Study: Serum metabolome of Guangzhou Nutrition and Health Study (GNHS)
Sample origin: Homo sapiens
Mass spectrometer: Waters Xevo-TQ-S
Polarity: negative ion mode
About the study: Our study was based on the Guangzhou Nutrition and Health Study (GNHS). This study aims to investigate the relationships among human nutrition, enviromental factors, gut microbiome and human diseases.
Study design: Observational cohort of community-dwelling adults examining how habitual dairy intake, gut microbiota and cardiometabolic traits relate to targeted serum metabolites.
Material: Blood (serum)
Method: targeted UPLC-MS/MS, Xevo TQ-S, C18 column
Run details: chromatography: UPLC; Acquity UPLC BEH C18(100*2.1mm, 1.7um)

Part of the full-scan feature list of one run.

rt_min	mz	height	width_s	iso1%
7.06	250.000	6.6e2	1	-
7.29	596.100	3.9e4	2	-
7.29	443.100	1.1e4	4	-
7.34	371.000	1.1e4	2	-
7.39	371.000	9.8e3	1	-
7.43	250.000	1.9e3	2	-
7.50	250.000	1.2e3	2	-
7.56	498.000	1.0e4	1	-
7.57	250.000	7.7e3	1	-
7.57	600.100	2.0e6	3	-
7.58	596.100	4.1e6	3	-
7.63	250.000	1.9e4	1	-
7.67	524.000	7.3e4	2	-
7.68	339.000	2.1e6	3	-
7.73	253.000	4.8e6	4	-
7.74	600.100	1.1e4	2	-
7.76	250.000	9.5e4	4	-
7.82	518.000	1.5e6	3	-
7.85	371.000	9.9e4	7	-
7.87	596.100	4.5e3	2	-
7.89	339.000	7.8e3	2	-
7.92	339.000	1.1e4	1	-
7.96	600.100	4.3e3	1	-
7.98	518.000	5.7e3	1	-
8.02	339.000	2.4e3	2	-
8.05	596.100	8.2e3	2	-
8.05	518.000	2.1e3	1	-
8.08	253.000	6.3e3	2	-
8.09	250.000	6.3e3	3	-
8.12	339.000	6.6e3	1	-
